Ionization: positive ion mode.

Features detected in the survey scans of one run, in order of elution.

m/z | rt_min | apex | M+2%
489.372 | 12.19 | 9.1e0 | -
109.020 | 12.19 | 6.1e0 | -
379.310 | 12.19 | 2.0e1 | -
366.321 | 12.20 | 1.4e1 | -
112.517 | 12.21 | 2.2e1 | -
410.349 | 12.21 | 2.0e1 | -
183.966 | 12.21 | 6.1e0 | -
113.969 | 12.22 | 3.7e1 | -
130.971 | 12.22 | 1.6e1 | -
117.959 | 12.23 | 1.1e1 | -
350.321 | 12.23 | 7.1e0 | -
154.976 | 12.24 | 2.1e1 | -
140.956 | 12.24 | 1.2e1 | -
597.311 | 12.24 | 8.1e0 | -
184.990 | 12.24 | 3.3e1 | -
115.965 | 12.24 | 2.2e1 | -
126.984 | 12.24 | 3.9e0 | -
140.997 | 12.25 | 2.8e1 | -
141.984 | 12.26 | 2.9e1 | -
138.978 | 12.26 | 1.0e1 | -
127.967 | 12.26 | 5.1e0 | -
101.009 | 12.27 | 9.1e0 | -
108.966 | 12.27 | 5.1e0 | -
241.887 | 12.29 | 1.7e1 | -
182.977 | 12.30 | 2.4e1 | -
163.996 | 12.30 | 6.1e0 | -
102.091 | 12.30 | 4.1e0 | -
141.958 | 12.30 | 3.8e1 | -
156.989 | 12.30 | 1.1e1 | -
102.509 | 12.30 | 5.1e0 | -
185.990 | 12.30 | 5.1e0 | -
114.014 | 12.30 | 5.1e0 | -
263.885 | 12.30 | 2.0e0 | -
165.986 | 12.31 | 1.3e1 | -
117.964 | 12.31 | 1.2e1 | -
497.354 | 12.32 | 3.6e1 | -
100.959 | 12.32 | 5.1e0 | -
524.357 | 12.32 | 5.1e0 | -
124.953 | 12.32 | 4.1e0 | -
225.905 | 12.33 | 3.0e0 | -
112.520 | 12.34 | 2.8e1 | -
100.015 | 12.34 | 1.5e1 | -
243.898 | 12.35 | 1.4e1 | -
101.073 | 12.35 | 1.2e1 | -
480.306 | 12.35 | 1.2e1 | -
619.271 | 12.35 | 3.0e0 | -
101.502 | 12.36 | 5.1e0 | -
128.957 | 12.37 | 1.8e1 | -
130.965 | 12.37 | 1.6e1 | -
561.421 | 12.37 | 6.1e0 | -
110.517 | 12.37 | 4.1e0 | -
223.995 | 12.38 | 1.5e1 | -
114.965 | 12.39 | 7.1e0 | -
131.536 | 12.39 | 2.0e0 | -
154.970 | 12.40 | 1.5e1 | -
114.019 | 12.40 | 5.1e0 | -
113.018 | 12.41 | 2.5e1 | -
156.967 | 12.41 | 6.1e0 | -
115.970 | 12.41 | 2.4e1 | -
241.888 | 12.41 | 2.1e1 | -
110.525 | 12.42 | 5.1e0 | -
113.518 | 12.42 | 4.1e0 | -
245.943 | 12.42 | 3.0e0 | -
141.001 | 12.43 | 2.5e1 | -
557.491 | 12.43 | 3.0e0 | -
205.085 | 12.44 | 3.0e0 | -
171.152 | 12.44 | 3.0e0 | -
115.967 | 12.45 | 2.4e1 | -
112.457 | 12.45 | 2.0e0 | -
137.969 | 12.46 | 8.1e0 | -
111.781 | 12.46 | 3.0e0 | -
293.892 | 12.46 | 3.0e0 | -
128.956 | 12.46 | 2.2e1 | -
110.020 | 12.47 | 3.6e1 | -
164.002 | 12.47 | 9.1e0 | -
272.894 | 12.47 | 4.1e0 | -
154.967 | 12.48 | 1.3e1 | -
208.940 | 12.48 | 3.0e0 | -
165.990 | 12.49 | 1.3e1 | -
600.474 | 12.49 | 5.1e0 | -
141.982 | 12.50 | 3.2e1 | -
138.984 | 12.50 | 1.6e1 | -
338.355 | 12.50 | 4.1e0 | -
512.426 | 12.51 | 1.2e1 | -
100.965 | 12.52 | 7.0e0 | -
139.031 | 12.52 | 3.0e0 | -
149.023 | 12.52 | 2.7e1 | -
149.989 | 12.52 | 7.1e0 | -
102.509 | 12.52 | 4.1e0 | -
111.985 | 12.54 | 1.3e1 | -
153.982 | 12.54 | 5.4e0 | -
293.892 | 12.54 | 3.0e0 | -
286.921 | 12.55 | 7.1e0 | -
124.966 | 12.55 | 5.1e0 | -
109.024 | 12.55 | 3.0e0 | -
142.990 | 12.56 | 1.6e1 | -
130.969 | 12.56 | 1.5e1 | -
313.910 | 12.56 | 8.1e0 | -
110.521 | 12.56 | 7.1e0 | -
473.357 | 12.57 | 1.4e1 | -
114.014 | 12.57 | 7.1e0 | -
102.010 | 12.57 | 3.0e0 | -
101.508 | 12.58 | 1.1e1 | -
335.274 | 12.59 | 1.4e1 | -
480.315 | 12.59 | 6.2e0 | -
165.986 | 12.60 | 1.6e1 | -
556.456 | 12.60 | 3.0e0 | -
109.516 | 12.60 | 3.0e0 | -
468.406 | 12.61 | 1.4e1 | -
301.134 | 12.61 | 5.5e0 | -
100.959 | 12.61 | 4.1e0 | -
112.520 | 12.62 | 3.2e1 | -
111.130 | 12.62 | 2.0e0 | -
523.363 | 12.63 | 1.1e1 | -
142.998 | 12.63 | 1.0e1 | -
102.032 | 12.63 | 5.8e0 | -
101.073 | 12.63 | 1.1e1 | -
126.975 | 12.63 | 6.1e0 | -
469.416 | 12.63 | 4.1e0 | -
108.522 | 12.64 | 3.0e0 | -
166.988 | 12.65 | 7.1e0 | -
108.971 | 12.65 | 3.0e0 | -
117.969 | 12.66 | 9.3e0 | -
127.980 | 12.66 | 3.0e0 | -
125.982 | 12.67 | 7.1e0 | -
130.009 | 12.67 | 7.1e0 | -
141.000 | 12.68 | 2.7e1 | -
146.991 | 12.68 | 3.0e0 | -
130.971 | 12.69 | 1.0e1 | -
182.191 | 12.69 | 8.4e0 | -
127.975 | 12.69 | 5.1e0 | -
109.101 | 12.69 | 2.0e0 | -
154.971 | 12.70 | 1.1e1 | -
169.981 | 12.70 | 9.1e0 | -
163.990 | 12.70 | 6.1e0 | -
415.242 | 12.70 | 4.1e0 | -
509.294 | 12.71 | 2.2e1 | -
101.505 | 12.71 | 9.1e0 | -
113.131 | 12.71 | 3.0e0 | -
550.530 | 12.71 | 2.0e0 | -
340.366 | 12.72 | 1.1e1 | -
242.877 | 12.72 | 5.3e0 | -
188.975 | 12.72 | 3.0e0 | -
102.022 | 12.73 | 4.1e0 | -
100.013 | 12.74 | 1.9e1 | -
241.893 | 12.74 | 2.0e1 | -
300.982 | 12.74 | 4.1e0 | -
524.305 | 12.74 | 3.0e0 | -
158.965 | 12.75 | 3.8e1 | -
223.987 | 12.75 | 1.6e1 | -
130.013 | 12.76 | 8.1e0 | -
313.913 | 12.77 | 1.5e1 | -
139.024 | 12.77 | 4.1e0 | -
204.967 | 12.77 | 3.0e0 | -
171.155 | 12.77 | 2.0e0 | -
243.894 | 12.78 | 2.8e1 | -
128.953 | 12.78 | 1.3e1 | -
109.524 | 12.78 | 2.0e0 | -
113.967 | 12.79 | 3.2e1 | -
182.972 | 12.79 | 2.8e1 | -
100.083 | 12.81 | 3.0e0 | -
140.959 | 12.82 | 1.1e1 | -
125.968 | 12.82 | 8.1e0 | -
335.267 | 12.82 | 7.1e0 | -
108.029 | 12.82 | 4.1e0 | -
341.148 | 12.82 | 4.1e0 | -
185.991 | 12.83 | 7.1e0 | -
223.992 | 12.85 | 2.0e1 | -
156.992 | 12.85 | 1.6e1 | -
147.938 | 12.85 | 6.1e0 | -
161.969 | 12.85 | 4.1e0 | -
790.599 | 12.85 | 3.0e0 | -
114.980 | 12.85 | 8.1e0 | -
110.520 | 12.85 | 7.9e0 | -
101.505 | 12.85 | 7.1e0 | -
102.512 | 12.85 | 6.5e0 | -
258.889 | 12.85 | 5.1e0 | -
138.982 | 12.86 | 1.3e1 | -
100.967 | 12.86 | 7.1e0 | -
260.908 | 12.86 | 4.1e0 | -
228.253 | 12.86 | 2.0e0 | -
182.967 | 12.87 | 3.2e1 | -
112.966 | 12.87 | 7.5e0 | -
108.959 | 12.87 | 6.1e0 | -
148.967 | 12.87 | 3.0e0 | -
115.965 | 12.88 | 2.3e1 | -
509.279 | 12.88 | 1.1e1 | -
102.507 | 12.88 | 4.1e0 | -
101.964 | 12.88 | 3.0e0 | -
141.987 | 12.89 | 2.6e1 | -
101.072 | 12.90 | 1.1e1 | -
142.986 | 12.90 | 1.5e1 | -
394.360 | 12.90 | 6.1e0 | -
117.963 | 12.91 | 1.2e1 | -
154.995 | 12.91 | 1.1e1 | -
102.131 | 12.92 | 9.1e0 | -
614.474 | 12.92 | 5.1e0 | -
338.286 | 12.93 | 1.1e1 | -
161.983 | 12.94 | 4.1e0 | -
112.157 | 12.94 | 2.0e0 | -
